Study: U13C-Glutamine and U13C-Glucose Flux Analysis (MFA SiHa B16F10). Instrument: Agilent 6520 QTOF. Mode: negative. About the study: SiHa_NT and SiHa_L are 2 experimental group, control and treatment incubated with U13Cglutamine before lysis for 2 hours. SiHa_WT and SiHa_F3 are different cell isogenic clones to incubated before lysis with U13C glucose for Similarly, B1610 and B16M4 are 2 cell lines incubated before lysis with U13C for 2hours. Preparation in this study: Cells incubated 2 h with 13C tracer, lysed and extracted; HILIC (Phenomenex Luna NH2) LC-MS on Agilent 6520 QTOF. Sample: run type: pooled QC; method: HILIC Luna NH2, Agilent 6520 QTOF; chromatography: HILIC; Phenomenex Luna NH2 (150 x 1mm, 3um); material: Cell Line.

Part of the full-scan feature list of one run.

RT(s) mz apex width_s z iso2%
961 271.099 2.2e3 12 - -
961 351.092 1.9e3 8 - -
961 157.078 1.8e3 10 - -
961 159.072 1.1e3 10 - -
962 239.062 3.8e3 14 - -
962 190.062 2.0e3 18 - -
962 267.024 1.2e3 8 - -
963 144.069 1.2e3 17 - -
964 261.077 2.8e3 13 - -
964 180.063 1.8e3 14 - -
964 357.094 1.5e3 8 - -
964 544.126 1.4e3 14 - -
965 189.056 4.0e3 18 - -
965 233.067 2.9e3 12 - -
965 131.055 2.2e3 15 - -
965 271.103 2.1e3 33 - -
965 88.043 2.0e3 15 - -
965 564.087 1.5e3 18 1 -
965 261.125 1.4e3 20 - -
965 561.076 1.4e3 19 - -
966 539.092 2.2e3 12 1 -
966 156.032 1.7e3 16 - -
966 566.108 1.7e3 14 - -
966 586.068 1.6e3 9 - -
966 509.055 1.6e3 20 - -
966 344.026 1.5e3 10 - -
967 132.060 3.5e3 17 - -
967 517.115 3.2e3 18 - -
967 187.099 2.5e3 11 - -
967 114.023 2.5e3 12 - -
967 211.035 2.1e3 14 - -
967 173.082 2.1e3 13 - -
967 539.100 1.8e3 21 - -
967 243.068 1.2e3 10 - -
967 163.054 1.2e3 13 - -
968 218.070 2.4e3 14 - -
968 192.072 2.4e3 23 - -
968 272.005 2.0e3 10 - -
968 186.975 1.5e3 37 - -
968 309.988 1.4e3 11 - -
968 188.944 1.4e3 12 - -
968 562.136 1.2e3 16 - -
969 176.935 2.5e3 13 - -
969 487.014 1.9e3 17 - -
969 409.949 1.7e3 12 - -
969 210.918 1.6e3 19 - -
969 159.068 1.4e3 16 - -
970 343.978 2.7e3 19 - -
970 290.002 2.6e3 16 - -
970 254.002 1.4e3 16 - -
971 120.984 3.7e3 11 - -
971 311.982 3.0e3 15 - -
971 676.064 1.3e3 12 - -
971 255.238 1.1e3 6 - -
972 351.975 2.8e3 15 - -
972 465.032 2.4e3 11 - -
972 365.984 2.2e3 6 - -
972 147.037 1.8e3 17 - -
972 112.047 1.8e3 11 - -
972 654.083 1.8e3 11 - -
972 387.970 1.4e3 16 - -
972 481.021 1.2e3 9 - -
973 405.982 3.7e3 11 - -
973 115.052 2.7e3 21 - -
973 98.959 2.1e3 23 - -
973 310.907 1.8e3 12 - -
973 247.992 1.4e3 16 - -
974 198.964 3.3e3 19 - -
974 147.033 2.1e3 14 - -
974 309.993 1.7e3 5 - -
974 409.955 1.7e3 10 - -
974 329.068 1.2e3 11 - -
975 444.085 2.3e3 11 - -
975 121.039 2.2e3 15 - -
975 285.108 1.8e3 9 - -
975 311.099 1.8e3 21 - -
975 233.933 1.6e3 12 - -
975 188.947 1.5e3 7 - -
975 275.113 1.4e3 16 - -
975 74.029 1.2e3 8 - -
976 116.015 1.7e3 19 - -
976 272.009 1.6e3 19 - -
976 234.930 1.6e3 18 - -
976 322.053 1.1e3 23 - -
978 309.996 1.7e3 5 - -
978 255.241 1.5e3 19 - -
979 118.022 3.1e3 16 - -
979 839.094 2.4e3 12 1 -
979 176.938 2.2e3 23 - -
980 156.956 3.6e3 18 - -
980 176.989 3.4e3 22 - -
980 861.077 1.8e3 12 1 -
980 188.949 1.4e3 18 - -
980 73.033 1.2e3 18 - -
981 71.021 3.0e3 21 - -
981 138.998 2.5e3 9 - -
981 335.910 1.8e3 20 - -
981 350.046 1.5e3 7 - -
981 216.930 1.2e3 17 - -
981 94.987 1.2e3 23 - -
981 255.239 1.2e3 8 - -
982 210.923 1.6e3 23 - -
982 146.040 1.2e3 34 - -
983 636.087 2.5e3 8 - -
983 74.031 2.1e3 16 - -
983 635.103 2.0e3 7 - -
983 233.054 1.8e3 10 - -
984 309.085 1.7e3 17 - -
984 173.086 1.6e3 10 - -
984 208.077 1.3e3 28 - -
984 186.984 1.2e3 10 - -
985 306.555 1.3e3 20 - -
985 137.943 1.2e3 26 - -
985 473.294 1.1e3 43 - -
986 633.077 2.6e3 20 - -
986 138.948 2.0e3 19 - -
986 122.975 1.8e3 15 - -
986 639.092 1.8e3 17 1 -
986 641.101 1.5e3 18 - -
986 192.911 1.1e3 18 - -
987 634.080 3.2e3 20 - -
987 305.049 3.2e3 25 - -
987 141.023 2.9e3 22 - -
987 254.967 2.5e3 28 - -
987 592.049 1.9e3 18 - -
987 134.980 1.8e3 19 - -
987 645.036 1.6e3 23 - -
987 621.126 1.4e3 15 - -
987 257.930 1.2e3 26 - -
988 666.016 3.4e3 19 - -
988 618.120 3.0e3 22 - -
988 569.077 2.6e3 8 - -
988 138.993 2.4e3 5 - -
988 620.118 2.1e3 10 - -
989 317.985 3.2e3 22 - -
989 316.978 3.2e3 17 - -
989 610.087 2.9e3 22 - -
989 590.045 1.4e3 19 - -
989 672.025 1.4e3 19 - -
989 312.998 1.2e3 11 - -
989 646.036 1.2e3 18 - -
990 616.110 2.9e3 18 - -
990 138.989 2.8e3 6 - -
990 305.552 2.3e3 19 - -
990 632.065 1.4e3 12 - -
990 597.067 1.3e3 20 - -
990 229.015 1.2e3 20 - -
990 459.043 1.1e3 23 - -
991 528.065 2.5e3 22 - -
991 784.151 2.1e3 18 1 -
991 118.019 1.5e3 5 - -
991 453.025 1.3e3 12 - -
991 229.020 1.2e3 8 - -
991 300.055 1.2e3 13 - -
992 574.082 3.9e3 20 - -
992 304.058 2.2e3 12 - -
992 234.037 1.7e3 9 - -
992 600.078 1.6e3 19 - -
992 599.071 1.4e3 20 - -
992 275.112 1.4e3 12 - -
993 522.045 2.1e3 17 - -
993 338.903 2.0e3 16 - -
993 294.898 1.9e3 26 - -
993 215.978 1.7e3 14 - -
993 111.025 1.7e3 16 - -
993 287.544 1.5e3 14 - -
993 596.059 1.5e3 15 - -
993 127.080 1.4e3 15 - -
993 241.149 1.3e3 18 - -
993 397.868 1.2e3 10 - -
994 329.976 3.2e3 16 - -
994 579.096 3.0e3 20 - -
994 337.905 2.6e3 28 - -
994 252.001 2.2e3 7 - -
994 603.007 2.1e3 20 - -
994 588.037 2.1e3 18 - -
994 710.050 1.7e3 21 1 -
994 440.879 1.6e3 23 - -
994 469.047 1.6e3 20 - -
994 529.055 1.4e3 27 - -
994 231.028 1.3e3 12 - -
994 748.004 1.3e3 14 - -
995 352.866 2.2e3 11 - -
995 684.052 2.0e3 11 - -
995 535.044 1.7e3 19 - -
995 312.993 1.5e3 15 - -
995 384.988 1.5e3 14 - -
995 138.985 1.4e3 7 - -
995 430.100 1.4e3 19 - -
995 601.080 1.2e3 14 - -
996 171.068 4.0e3 13 - -
996 234.926 2.2e3 15 - -
996 294.894 2.0e3 8 - -
996 255.116 1.8e3 16 - -
996 287.539 1.4e3 7 - -
997 171.008 2.5e3 8 - -
997 664.118 2.1e3 20 1 -
998 523.049 3.1e3 14 1 -
998 291.025 2.0e3 17 - -
998 431.062 1.7e3 12 1 -
